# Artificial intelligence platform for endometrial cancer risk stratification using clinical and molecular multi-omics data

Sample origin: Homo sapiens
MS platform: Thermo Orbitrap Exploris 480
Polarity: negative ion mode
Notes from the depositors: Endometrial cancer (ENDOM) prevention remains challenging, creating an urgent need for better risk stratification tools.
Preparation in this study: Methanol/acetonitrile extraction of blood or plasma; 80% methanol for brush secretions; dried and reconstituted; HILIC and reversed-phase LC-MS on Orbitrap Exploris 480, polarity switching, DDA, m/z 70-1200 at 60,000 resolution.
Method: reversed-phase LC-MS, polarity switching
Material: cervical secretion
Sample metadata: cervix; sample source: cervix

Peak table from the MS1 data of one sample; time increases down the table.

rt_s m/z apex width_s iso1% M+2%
252 300.193 5.5e5 4 - -
252 332.125 3.6e5 5 - -
252 445.637 2.4e5 5 - -
253 216.124 1.5e6 5 15 -
253 73.029 8.1e5 3 - -
253 277.156 5.4e5 7 20 -
253 236.971 4.0e5 186 - -
253 162.020 2.6e5 4 - -
253 345.104 2.3e5 5 - -
253 96.970 1.0e6 11 - -
253 197.129 8.4e5 4 12 -
253 585.787 5.1e5 4 78 -
253 323.122 4.0e5 4 - -
253 543.278 3.4e5 4 - -
254 779.817 1.1e6 4 71 -
254 196.011 8.0e5 5 - -
254 195.066 7.9e5 5 10 -
254 683.271 5.6e5 4 43 -
254 487.241 2.8e5 5 - -
255 103.040 1.0e6 3 - -
255 159.066 8.0e5 5 - -
255 531.715 5.7e5 3 54 -
255 93.034 4.9e5 7 - -
255 253.072 4.4e5 3 - -
255 698.791 2.9e5 5 97 -
255 649.364 2.5e5 4 - -
255 181.048 2.4e5 5 - -
255 277.122 2.2e5 3 - -
256 158.082 6.6e5 5 - -
256 171.012 5.7e5 5 - -
256 350.662 3.5e5 4 31 -
256 702.331 2.6e5 3 - -
256 561.268 2.4e5 5 32 -
257 103.040 1.1e6 7 - -
257 116.972 6.3e5 6 - -
257 461.168 6.2e5 5 24 -
257 370.162 4.9e5 4 - -
258 619.274 3.2e5 5 75 -
259 409.209 8.5e5 4 20 -
259 185.082 2.8e5 5 - -
259 412.118 2.4e5 5 - -
259 378.167 6.1e5 4 17 -
259 372.214 4.9e5 5 23 -
259 330.203 3.7e5 5 - -
259 203.002 3.1e5 5 - -
259 145.087 2.3e5 4 - -
259 467.214 2.3e5 7 - -
260 581.224 2.5e6 4 33 7
260 665.326 7.7e5 5 29 -
260 663.227 3.0e5 4 22 -
260 474.210 2.8e5 3 56 -
261 357.214 5.8e5 5 21 -
261 342.240 4.3e5 4 - -
261 228.124 3.0e5 4 - -
261 188.039 1.1e6 5 12 -
261 146.025 3.9e5 8 - -
261 799.882 2.2e5 4 59 -
262 404.146 6.5e5 5 29 -
262 277.156 5.2e5 4 26 -
262 728.395 3.5e5 4 - -
262 400.178 3.2e5 4 44 -
262 799.431 3.1e5 3 - -
263 465.728 3.6e5 4 50 -
264 73.029 8.3e5 18 - -
264 468.676 5.7e5 4 46 -
264 610.268 2.6e5 3 92 -
264 740.285 2.4e5 5 80 -
265 213.074 1.3e6 5 9 -
265 729.294 1.3e6 4 79 -
265 746.373 9.4e5 6 49 15
265 548.283 7.9e5 3 24 -
265 85.066 5.4e5 5 - -
265 372.683 3.6e5 4 40 -
265 570.325 3.5e5 3 - -
265 443.251 2.8e5 4 - -
265 470.298 2.6e5 4 - -
265 189.030 2.6e5 4 - -
265 768.355 2.4e5 5 - -
265 431.193 2.3e5 4 - -
265 285.132 2.2e5 4 - -
265 137.024 2.2e5 10 - -
265 275.104 2.1e6 5 17 -
265 216.049 1.4e6 5 - -
265 192.067 1.3e6 5 10 -
265 634.284 1.3e6 4 28 -
265 83.025 7.1e5 9 - -
265 225.008 5.7e5 4 - -
265 289.060 4.8e5 5 - -
265 595.271 4.1e5 3 30 -
265 473.225 3.8e5 3 - -
265 143.071 3.7e5 5 - -
265 453.642 2.6e5 5 - -
265 380.664 2.3e5 4 - -
266 371.230 1.1e6 4 17 -
266 103.040 1.0e6 5 - -
266 656.266 3.2e5 4 - -
267 648.268 4.3e5 3 54 -
267 311.140 3.7e5 4 - -
267 562.252 2.9e5 4 97 -
267 179.035 5.2e5 6 - -
267 481.212 3.8e5 3 32 -
267 667.313 3.7e5 4 98 -
267 585.325 2.7e5 4 - -
267 203.092 2.5e5 5 - -
267 583.738 2.4e5 4 65 -
267 362.982 2.2e5 84 - -
267 1009.992 2.2e5 4 106 -
268 183.030 2.8e6 4 10 -
268 83.025 7.4e5 3 - -
268 287.023 5.0e5 4 - -
268 99.009 4.8e5 5 - -
268 139.040 3.8e5 3 - -
268 389.049 2.8e5 2 - -
268 265.033 2.6e5 4 - -
268 534.223 2.5e5 3 - -
268 254.114 2.3e5 3 - -
268 541.335 2.2e5 3 - -
269 372.214 1.4e6 4 18 -
269 294.023 3.8e5 5 - -
269 291.049 3.7e5 4 - -
269 514.324 8.7e5 3 27 -
269 557.294 7.2e5 4 27 -
269 487.306 4.7e5 3 41 38
269 451.329 4.3e5 3 - -
269 561.304 3.9e5 3 46 -
269 511.350 3.8e5 3 - -
269 213.023 3.0e5 5 - -
269 394.196 2.8e5 4 - -
270 433.158 6.7e5 5 61 -
270 228.124 4.4e5 4 - -
271 96.970 1.0e6 3 - -
271 83.025 8.5e5 5 - -
271 338.172 4.7e5 4 - -
271 117.929 6.3e5 26 - -
271 371.098 2.7e5 4 - -
272 230.140 1.3e6 4 13 -
273 528.268 1.8e6 3 60 -
273 673.295 3.6e5 4 43 -
273 539.259 3.5e5 3 56 -
273 550.289 2.2e5 3 - -
273 273.034 1.5e6 5 14 -
274 583.310 1.1e6 4 34 -
274 73.029 6.9e5 3 - -
274 406.198 6.3e5 4 22 -
274 731.317 3.1e5 5 65 -
274 605.292 2.8e5 3 - -
275 116.972 6.0e5 6 - -
275 224.129 3.4e5 5 - -
275 572.786 2.9e5 3 - -
275 302.161 2.6e5 4 - -
275 430.178 2.4e5 6 55 -
275 121.029 1.5e6 8 - -
275 201.113 4.0e5 5 - -
275 762.413 3.7e5 3 61 -
275 208.061 2.5e5 5 - -
275 419.702 2.2e5 5 52 -
276 147.045 1.8e6 5 10 -
276 250.033 1.4e6 5 12 -
276 247.059 1.2e6 5 15 -
276 78.959 7.2e5 65 - -
276 119.050 6.5e5 5 - -
276 314.115 5.5e5 4 - -
276 323.045 2.8e5 4 - -
277 136.017 1.0e6 3 - -
277 96.970 9.9e5 5 - -
277 774.414 7.0e5 4 48 24
277 101.061 5.2e5 40 - -
277 560.257 3.0e5 4 - -
277 223.014 2.2e5 4 - -
277 233.043 2.2e5 4 - -
277 410.162 1.4e6 4 36 -
277 103.040 1.2e6 14 - -
277 83.025 8.8e5 5 - -
277 245.096 3.1e5 4 - -
277 263.143 2.5e5 3 - -
278 268.117 2.8e6 3 13 -
278 212.002 2.4e6 6 7 5
278 125.097 9.2e5 3 - -
278 284.082 6.9e5 3 - -
278 290.098 4.5e5 4 - -
278 244.072 4.3e5 3 - -
278 271.091 3.9e5 3 - -
278 247.119 2.9e5 4 - -
278 350.120 2.9e5 3 - -
278 421.153 2.6e5 3 39 -
278 169.087 2.6e5 4 - -
278 372.101 2.3e5 3 - -
278 424.154 2.3e5 3 - -
278 243.124 2.3e5 11 - -
278 168.103 2.3e5 3 - -
279 237.078 2.5e5 3 - -
279 535.241 1.4e6 3 35 -
279 284.111 3.2e5 3 - -
279 557.223 3.1e5 4 - -
279 267.117 2.8e5 3 - -
280 433.717 2.8e5 5 48 -
281 73.029 7.6e5 3 - -
281 495.706 3.1e5 4 46 -
281 487.241 1.3e6 5 26 -
281 164.035 2.4e5 4 - -
281 724.324 2.3e5 5 62 -
281 509.222 2.2e5 5 - -
282 242.140 1.7e6 4 13 -
282 406.198 5.2e5 6 18 -
283 116.972 5.9e5 8 - -
283 136.040 3.6e5 5 - -
283 627.408 3.5e5 3 - -
284 340.188 1.0e6 5 17 -
284 362.170 2.5e5 5 - -
285 103.040 9.4e5 3 - -
285 330.138 2.6e5 5 27 -
285 669.346 3.3e5 4 40 -
285 334.168 3.1e5 3 38 -
285 687.886 2.5e5 3 87 -
286 581.815 5.1e5 4 64 -
286 356.255 3.2e5 3 - -
286 350.151 2.4e5 4 27 -
287 236.093 2.1e6 4 12 -
287 546.297 1.4e6 5 67 -
287 451.723 8.3e5 3 47 -
287 73.029 6.9e5 5 - -
287 486.257 5.6e5 3 21 -
287 1093.601 2.7e5 5 51 -
287 610.320 2.8e5 3 31 -
288 468.246 3.4e5 4 24 -
289 358.198 5.6e5 4 - -
289 74.025 5.4e5 97 - -
289 274.112 4.0e5 4 - -
289 196.134 2.6e5 4 - -
289 373.629 2.2e5 4 53 -
290 438.681 7.5e5 4 48 -
290 684.357 4.4e5 3 37 -
290 620.813 2.4e5 3 59 -
290 518.760 7.2e5 3 63 -
290 250.014 4.0e5 132 - -
290 199.097 3.6e5 9 - -
291 103.040 1.0e6 7 - -
291 843.371 5.4e5 3 88 -
291 549.268 4.8e5 4 30 -
292 613.320 7.2e5 4 29 -
292 749.383 7.2e5 4 33 -
292 116.972 6.4e5 15 - -
292 217.108 3.1e5 5 - -
293 137.024 1.8e6 5 7 -
293 96.970 8.8e5 3 - -
293 101.061 5.9e5 12 - -
293 394.701 5.0e5 3 43 -
293 222.002 3.9e5 4 - -
293 93.035 3.8e5 5 - -
293 286.069 3.7e5 5 - -
294 195.064 1.2e6 4 - -
294 213.964 8.3e5 4 - -
294 574.789 5.9e5 4 83 -
294 609.182 5.0e5 3 32 -
294 111.081 4.2e5 4 - -
294 392.182 2.9e5 7 - -
294 277.067 2.3e5 3 - -
294 83.025 1.1e6 18 - -
294 117.929 6.5e5 27 - -
294 688.880 2.7e5 5 85 -
295 658.357 6.9e5 4 45 -
295 455.324 5.0e5 3 26 -
295 180.066 2.4e5 5 - -
296 96.970 8.7e5 3 - -
296 374.172 4.9e5 5 17 -
296 275.104 2.5e5 4 - -
297 201.113 3.9e5 15 - -
297 716.398 2.8e5 5 44 -
297 457.267 2.6e5 4 34 -
298 689.807 1.5e6 4 73 -
298 700.798 3.5e5 4 71 -
299 159.103 1.2e6 3 11 -
299 103.040 1.0e6 20 - -
299 558.765 3.6e5 4 27 -
299 234.975 9.9e5 223 - -
299 225.007 8.5e5 3 - -
299 198.113 6.3e5 4 - -
299 620.202 3.2e5 3 - -
299 542.283 3.0e5 3 - -
299 622.199 2.5e5 3 - -
300 203.002 6.4e5 5 - -
300 558.240 3.0e5 3 59 -
300 585.325 2.5e5 3 - -
301 523.150 4.2e5 5 24 -
301 418.160 3.0e5 5 51 -
302 157.087 6.4e5 11 - -
302 570.220 2.5e5 3 - -
303 217.108 3.6e5 5 - -
303 563.786 8.4e5 3 72 -
303 567.314 8.0e5 4 26 -
303 175.097 6.7e5 6 - -
303 186.114 2.8e5 3 - -
303 392.183 2.7e5 4 - -
304 96.970 8.7e5 7 - -
304 127.001 7.3e5 8 - -
304 219.977 3.7e5 46 - -
304 593.228 2.7e5 4 - -
304 663.178 2.6e5 5 53 79
304 383.703 2.3e5 3 - -
305 563.216 1.7e6 4 36 70
305 543.166 1.5e6 5 36 16
305 334.155 9.6e5 5 13 33
305 570.186 8.6e5 5 30 -
305 507.189 7.0e5 4 23 -
305 549.201 6.9e5 5 26 58
305 171.066 6.9e5 3 - -
305 525.178 6.3e5 3 30 53
305 335.110 3.3e5 3 - -
305 151.007 3.0e5 5 - -
305 211.097 1.1e6 4 14 -
305 277.069 7.4e5 4 - -
305 183.103 4.1e5 5 - -
305 359.072 3.0e5 3 - -
306 361.150 4.2e5 3 - -
306 155.071 3.6e5 5 - -
307 101.061 1.1e6 5 7 -
307 305.223 3.9e5 3 - -
307 261.134 8.8e5 3 17 -
307 551.032 2.8e5 74 - -
308 115.921 2.8e6 6 - -
308 241.073 7.6e5 3 - -
308 198.023 2.8e5 4 - -
309 317.124 3.4e5 3 - -
309 225.113 3.3e5 7 - -
309 193.050 3.1e5 6 - -
309 471.225 2.7e6 5 30 5
309 702.292 4.6e5 3 43 -
309 493.206 4.2e5 4 22 -
310 485.298 5.4e5 3 - -
310 297.134 2.8e6 4 16 -
310 83.025 1.2e6 12 - -
310 127.001 6.7e5 7 - -
310 225.062 6.0e5 3 - -
310 222.111 4.7e5 3 - -
310 217.039 3.6e5 101 - -
310 282.132 2.9e5 3 - -
310 357.155 2.6e5 4 - -
311 431.193 5.5e5 3 14 -
311 202.987 5.1e5 163 - -
311 602.313 2.8e5 4 57 -
311 943.996 2.4e5 5 100 -
311 1072.170 2.2e5 5 108 -
312 319.080 2.0e6 3 15 -
312 322.054 1.5e6 3 14 -
312 526.360 8.3e5 3 32 -
312 359.124 8.0e5 3 - -
312 562.233 6.4e5 3 - -
312 117.929 6.3e5 6 - -
312 292.025 2.5e5 105 - -
312 295.035 2.4e5 3 - -
312 305.064 2.3e5 4 - -
312 252.012 1.3e6 5 11 -
313 144.045 1.2e6 5 11 -
313 167.035 6.3e5 4 - -
313 271.984 2.7e5 5 - -
313 107.050 2.6e5 6 - -
314 122.033 1.3e6 3 - -
314 692.304 5.3e5 3 37 -
314 256.155 2.2e5 3 - -
315 540.267 4.0e5 4 - -
316 101.061 2.3e6 3 6 -
316 149.009 4.5e5 4 - -
316 425.240 4.3e5 4 - -
316 141.020 3.5e5 5 - -
317 165.041 2.1e6 4 - -
317 482.261 5.1e5 3 - -
317 227.038 4.6e5 5 - -
317 504.283 3.4e5 3 - -
317 231.124 3.4e5 5 - -
317 574.233 3.0e5 3 - -
317 166.040 2.5e5 3 - -
317 297.134 1.2e6 4 - -
317 112.986 6.8e5 36 - -
318 354.203 8.4e5 4 29 -
318 475.219 3.6e5 3 - -
318 451.256 4.4e5 3 - -
318 716.852 2.9e5 5 - -
319 517.230 1.1e6 4 39 -
319 117.929 7.9e5 16 - -
319 186.113 6.0e5 3 - -
319 173.082 3.3e5 5 - -
319 357.239 3.1e5 5 - -
319 552.282 2.7e5 3 - -
320 280.022 3.0e5 11 - -
320 83.025 1.5e6 10 - -
320 174.056 4.0e5 4 - -
320 333.185 3.7e5 3 - -
321 263.041 7.0e5 11 - -
321 449.041 5.1e5 13 21 -
321 347.051 3.5e5 7 - -
321 775.345 3.3e5 5 47 -
322 279.018 2.5e6 11 - -
322 231.124 1.1e6 3 - -
322 178.988 9.9e5 12 - -
322 367.039 8.0e5 11 21 -
322 393.206 6.8e5 3 17 -
322 361.022 6.4e5 10 - -
322 294.991 4.5e5 11 - -
322 180.985 3.7e5 11 - -
322 443.024 2.9e5 13 - -
